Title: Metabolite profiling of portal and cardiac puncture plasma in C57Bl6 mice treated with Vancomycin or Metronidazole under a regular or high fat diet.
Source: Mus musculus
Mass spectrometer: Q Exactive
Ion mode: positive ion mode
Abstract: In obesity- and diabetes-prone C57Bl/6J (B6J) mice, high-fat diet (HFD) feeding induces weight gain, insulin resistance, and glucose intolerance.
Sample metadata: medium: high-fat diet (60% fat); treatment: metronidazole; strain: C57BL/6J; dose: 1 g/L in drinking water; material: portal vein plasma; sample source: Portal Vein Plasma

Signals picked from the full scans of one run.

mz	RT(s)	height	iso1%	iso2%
500.300	280	6.5e5	-	-
226.037	280	3.9e5	-	-
141.000	280	3.7e5	-	-
478.259	280	3.0e5	-	-
154.016	280	2.5e5	-	-
565.407	280	2.2e5	-	-
450.264	280	1.8e5	-	-
517.327	280	2.2e6	30	4
531.307	280	1.5e6	32	-
514.280	280	1.5e6	31	-
126.021	280	1.4e6	-	-
496.270	280	8.4e5	26	-
482.290	280	6.1e5	51	-
515.312	280	3.9e5	-	-
198.042	280	2.7e5	-	-
167.153	280	1.9e5	-	-
168.032	280	6.7e5	-	-
313.271	280	1.7e5	-	-
337.271	281	5.0e5	32	-
339.287	281	4.5e5	24	-
497.301	281	3.9e5	-	-
501.306	281	2.7e5	-	-
282.277	281	4.7e5	-	-
361.271	281	2.0e5	-	-
310.308	281	1.9e5	-	-
168.065	281	2.6e5	-	-
562.356	281	4.1e5	-	-
594.308	282	8.8e5	33	-
139.053	282	6.0e5	-	-
561.352	282	2.2e6	-	-
256.174	282	8.9e5	-	-
81.019	283	1.5e6	-	-
159.946	283	8.0e5	-	-
157.027	283	1.5e6	-	-
408.202	283	3.4e5	-	-
697.203	284	1.6e6	54	-
160.006	284	3.7e5	-	-
218.047	285	8.8e5	-	-
239.147	286	2.5e6	-	-
284.205	286	5.3e5	-	-
408.202	286	5.0e5	-	-
159.889	286	3.3e5	-	-
159.948	286	1.1e6	-	-
639.791	286	9.6e5	-	-
130.060	286	3.8e5	-	-
240.179	287	7.9e5	-	-
408.210	287	6.5e5	-	-
157.028	287	2.6e6	-	-
250.109	287	5.5e5	-	-
160.029	287	2.7e5	-	-
101.003	288	2.7e6	-	-
168.064	288	1.1e6	-	-
161.026	288	9.5e5	-	-
74.096	289	2.2e6	-	-
157.028	290	2.1e6	-	-
204.055	290	1.1e6	-	-
391.099	290	9.6e5	-	-
160.008	290	3.1e5	-	-
79.031	290	1.8e6	-	-
639.802	291	9.1e5	-	-
188.102	291	4.1e5	-	-
151.096	291	7.3e5	-	-
159.949	291	8.4e5	-	-
159.890	292	2.9e5	-	-
199.099	292	1.4e6	-	-
639.791	293	3.9e5	-	-
533.208	293	3.1e5	-	-
171.148	294	2.9e5	-	-
386.143	294	8.7e5	-	-
616.170	294	6.2e5	-	-
408.229	294	5.1e5	-	-
160.007	294	2.0e5	-	-
85.028	295	1.8e6	-	-
83.016	295	4.6e5	-	-
366.099	295	4.4e5	-	-
163.059	296	1.6e6	-	-
181.089	296	5.9e5	-	-
538.278	297	1.6e6	-	-
162.075	297	5.3e5	-	-
539.281	298	5.6e5	-	-
144.065	298	3.1e5	-	-
127.038	298	1.2e6	-	-
271.090	298	7.2e5	-	-
205.056	298	3.4e5	-	-
244.077	299	8.6e5	-	-
319.136	299	3.8e5	-	-
145.049	299	2.3e6	10	-
97.028	299	8.5e5	-	-
383.113	299	6.2e5	-	-
136.039	299	4.9e5	-	-
219.025	299	4.8e5	-	-
144.981	299	6.7e5	-	-
109.028	299	2.8e5	-	-
344.080	299	3.7e5	-	-
580.913	300	2.8e5	-	-
275.991	300	2.0e5	-	-
471.337	300	1.9e5	-	-
81.025	300	1.6e6	-	-
651.529	300	4.2e5	29	27
154.049	300	5.7e5	-	-
130.049	300	2.3e5	-	-
625.514	301	9.9e5	41	-
344.225	301	2.2e5	-	-
227.149	301	5.3e5	-	-
327.120	301	1.8e5	-	-
583.319	301	1.7e5	-	-
623.498	302	2.1e5	-	-
609.431	302	1.7e5	54	-
462.264	302	3.6e5	-	-
474.324	302	2.3e5	-	-
79.032	302	4.0e5	-	-
580.412	302	3.2e5	-	-
499.289	302	2.5e5	-	-
516.296	303	8.0e5	30	-
613.514	303	1.6e5	-	-
480.275	303	1.3e6	35	-
117.054	303	2.2e5	-	-
193.081	303	1.6e5	-	-
599.499	303	2.3e6	42	-
244.153	303	3.8e5	-	-
181.052	303	3.8e5	-	-
630.546	303	3.4e5	-	-
551.894	303	2.4e5	-	-
538.278	303	2.2e5	-	-
319.136	304	1.8e5	-	-
689.485	304	1.8e5	-	-
262.163	304	2.7e5	-	-
551.392	304	4.3e5	16	-
522.371	304	4.3e5	-	-
601.515	305	1.1e6	46	-
631.946	305	3.5e5	61	-
660.466	305	3.0e5	78	-
466.173	305	2.3e5	-	-
172.096	306	9.4e5	-	-
522.873	306	2.2e5	-	-
268.102	306	7.2e5	-	-
577.515	306	4.8e5	40	-
152.056	306	3.5e5	-	-
493.350	306	3.0e5	-	-
474.324	306	2.2e5	-	-
81.025	306	6.9e5	-	-
575.499	307	1.7e6	40	-
631.445	307	5.9e5	-	-
196.125	307	1.8e5	-	-
226.127	307	2.3e5	-	-
190.106	307	6.0e5	-	-
74.096	308	2.1e6	-	-
711.999	308	2.1e5	-	-
81.025	308	6.4e5	-	-
603.428	308	1.6e5	-	-
391.099	309	5.5e5	23	-
202.052	309	2.0e5	-	-
114.091	309	1.9e5	-	-
256.174	309	5.6e5	-	-
602.425	309	5.4e5	78	-
416.282	309	3.2e5	-	-
212.088	309	1.9e5	-	-
307.024	309	1.8e5	-	-
239.147	309	1.4e6	-	-
263.072	309	5.7e5	-	-
573.906	309	4.2e5	38	-
284.205	309	3.3e5	-	-
711.498	309	2.3e5	54	-
130.060	309	4.0e5	-	-
260.073	309	3.8e5	-	-
328.230	310	3.8e5	-	-
219.025	310	2.9e5	-	-
126.054	310	1.6e5	-	-
573.404	310	5.5e5	-	-
300.199	311	2.0e6	15	-
83.060	311	1.0e6	-	-
298.112	311	7.7e5	-	-
544.384	311	3.9e5	-	-
682.477	311	3.6e5	83	-
196.153	311	3.2e5	-	-
464.329	311	1.9e5	58	-
240.151	311	1.7e5	-	-
166.071	311	2.6e5	-	-
358.241	312	2.4e5	-	-
217.103	312	1.8e5	-	-
283.173	312	9.5e5	-	-
320.094	312	3.2e5	-	-
653.959	312	3.1e5	-	-
80.020	313	1.6e6	-	-
235.091	313	3.6e5	-	-
85.039	313	2.4e5	-	-
240.179	313	3.8e5	-	-
281.152	313	1.6e5	-	-
74.096	313	2.6e6	-	-
141.000	313	4.3e5	-	-
514.368	313	1.7e5	-	-
653.458	314	4.6e5	-	-
544.886	314	2.2e5	55	-
74.096	314	2.6e6	-	-
273.046	314	1.4e6	11	8
280.148	314	1.2e6	-	-
624.437	314	5.1e5	-	-
733.512	314	1.9e5	75	-
686.276	314	1.8e5	47	-
103.050	315	5.6e5	-	-
100.075	315	2.3e5	-	-
624.938	316	3.7e5	-	-
238.092	316	2.4e5	-	-
130.158	316	1.0e6	-	-
74.096	317	2.7e6	-	-
515.363	318	2.9e5	23	-
79.018	318	9.4e5	-	-
704.491	318	2.9e5	42	-
257.111	318	2.0e5	12	-
130.158	319	1.1e6	-	-
595.417	319	4.2e5	70	-
240.158	319	3.9e5	-	-
211.043	319	2.6e5	-	-
704.992	319	2.3e5	-	-
550.625	320	1.0e6	45	10
233.061	320	4.5e5	-	-
223.987	320	2.5e5	-	-
675.971	320	2.8e5	-	-
173.077	320	2.6e5	-	-
522.594	321	2.2e5	-	-
675.470	322	3.8e5	28	-
566.396	322	3.2e5	66	-
342.137	322	2.4e5	-	-
510.030	322	1.8e5	64	-
529.043	323	1.6e5	92	-
130.158	323	1.1e6	-	-
190.049	323	5.1e5	-	-
509.696	323	2.2e5	10	-
527.400	324	1.7e5	-	-
646.450	324	3.9e5	78	-
244.060	324	2.5e5	8	-
114.091	324	2.3e5	-	-
460.308	324	1.9e5	25	-
220.062	325	4.0e5	-	-
81.025	325	2.4e5	-	-
125.095	325	1.6e5	-	-
219.009	325	4.5e5	-	-
130.049	326	2.2e5	-	-
173.128	326	1.2e6	9	-
80.020	326	8.6e5	-	-
223.964	326	2.3e5	-	-
727.006	326	2.1e5	9	-
83.060	326	8.0e5	-	-
617.429	326	4.3e5	58	-
183.112	326	2.6e5	-	-
296.043	326	2.6e5	-	-
537.377	326	2.4e5	72	-
544.053	326	1.7e5	-	-
245.946	326	1.7e5	-	-
203.052	326	1.5e6	6	-
181.052	326	8.5e5	6	-
203.034	326	3.3e5	-	-
162.075	326	3.2e5	-	-
342.137	326	2.5e5	-	-
180.086	326	2.4e5	-	-
122.026	326	1.6e5	-	-
120.011	327	3.2e5	-	-
144.008	327	2.3e5	-	-
244.077	327	2.7e6	9	-
130.158	327	1.1e6	-	-
543.719	327	2.0e5	-	-
155.053	327	6.3e5	-	-
697.483	327	3.0e5	79	-
726.504	327	2.3e5	-	-
226.109	328	3.4e5	-	-
81.025	328	2.1e5	-	-
465.166	328	1.6e5	13	-
708.142	328	1.3e6	39	14
248.062	328	2.3e5	-	-
312.128	329	4.2e5	-	-
222.096	329	8.1e5	-	-
226.081	329	8.1e5	-	-
81.025	329	1.7e5	-	-
133.071	329	1.7e5	-	-
774.536	330	9.6e5	51	-
80.020	330	6.5e5	-	-
588.911	330	1.6e5	-	-
772.520	330	1.6e5	39	-
204.086	330	9.3e5	-	-
214.084	330	2.4e5	-	-
140.106	331	2.5e5	-	-
151.096	331	7.7e5	-	-
524.371	331	2.4e5	78	-
327.199	331	2.2e5	19	-
168.122	331	1.6e5	-	-
158.026	331	1.1e6	-	-
588.409	331	2.2e5	46	-
788.515	332	3.1e5	55	-
791.534	332	7.4e5	-	-
505.024	332	1.7e5	-	-
724.521	333	2.0e6	46	-
792.546	333	1.7e6	48	25
790.531	333	1.4e6	-	-
668.463	333	3.1e5	66	-
387.355	333	2.3e5	20	-
778.567	333	2.8e6	48	-
205.067	333	1.8e6	-	-
344.225	333	1.7e6	14	-
83.060	333	7.2e5	-	-
136.061	333	2.1e5	-	-
559.388	333	1.8e5	-	-
74.096	333	2.5e6	-	-
360.336	333	9.9e5	28	36
782.598	334	8.4e5	46	14
428.246	334	2.9e5	-	-
267.153	334	5.7e5	9	-
385.086	334	2.6e6	17	10
388.391	334	4.5e5	27	-
85.393	334	2.2e5	-	-
84.945	335	1.8e5	-	-
74.096	335	2.5e6	-	-
750.536	335	2.1e6	55	-
754.567	335	1.8e6	50	15
719.496	335	2.3e5	88	-
505.358	335	1.8e5	50	-
780.582	336	7.5e5	44	-
728.553	336	6.6e5	51	-
186.075	336	2.9e5	-	-
639.442	336	2.6e5	83	-
762.499	336	1.6e5	-	-
80.020	336	5.1e5	-	-
738.500	336	2.1e5	-	-
342.370	336	2.0e5	30	-
80.024	337	1.4e6	-	-
474.203	337	2.5e5	-	-
771.561	337	1.9e5	-	-
485.677	337	1.6e5	-	-
539.047	337	1.6e5	-	-
726.537	337	5.7e5	45	-
215.092	337	1.7e6	-	-
700.521	337	5.8e5	44	-
745.491	337	3.5e5	45	11
74.096	337	2.7e6	-	-
307.163	337	2.2e5	10	-
610.421	338	2.0e5	55	-
366.289	338	4.7e5	-	-
758.598	339	4.0e5	51	-
276.068	339	3.5e5	18	-
185.127	339	3.2e5	7	-
82.726	339	2.7e5	-	-
539.381	339	1.7e5	-	-
714.307	339	1.7e5	49	-
82.725	339	1.7e5	-	-
368.286	339	1.7e5	31	-
173.091	339	5.7e5	11	-
214.084	339	2.4e5	-	-
760.613	340	2.0e5	43	-
730.568	340	1.4e6	44	-
690.475	340	2.3e5	75	-
581.329	340	2.3e5	37	-
348.323	340	1.8e5	27	-
80.024	340	1.2e6	-	-
718.531	340	1.1e6	46	11
732.583	340	7.2e5	37	11
714.501	340	2.3e5	45	-
319.136	340	2.1e5	-	-
226.142	341	9.4e5	14	-
451.262	341	2.2e5	-	-
428.186	341	3.8e5	23	-
83.060	341	5.7e5	-	-
270.314	341	4.6e5	-	-
702.537	341	4.1e5	37	-
677.241	341	3.7e5	-	-
704.552	341	3.1e5	44	15
520.034	341	2.0e5	-	-
571.425	341	1.8e5	61	-
80.020	342	4.8e5	-	-
130.158	342	1.0e6	-	-
254.158	342	2.8e5	-	-
661.957	343	1.7e5	-	-
340.355	343	1.4e6	28	-
519.699	343	2.1e5	-	-
553.722	343	1.9e5	-	-
500.352	343	2.4e5	78	-
374.339	344	3.5e5	29	-
157.060	345	1.0e6	-	-
468.438	345	4.4e5	32	-
262.178	345	3.2e5	-	-
361.271	345	2.6e5	31	-
661.455	345	2.2e5	-	-
534.709	347	1.9e5	-	-
122.096	347	3.9e5	-	-
632.434	347	1.7e5	61	-
81.017	347	2.5e6	-	-
440.407	347	8.5e5	29	5
83.060	347	6.4e5	-	-
258.107	347	3.3e5	16	-
126.054	347	1.9e5	-	-
534.375	348	2.5e5	-	-
346.308	348	1.4e6	29	2
112.050	348	4.4e5	-	-
516.191	348	8.5e5	32	4
615.174	348	2.9e5	44	-
312.324	348	3.3e5	28	-
270.313	349	1.7e5	-	-
173.091	349	1.0e6	8	-
228.267	349	9.5e5	17	-
155.081	349	2.3e5	-	-
712.488	349	1.8e5	-	-
342.370	349	8.2e5	25	4
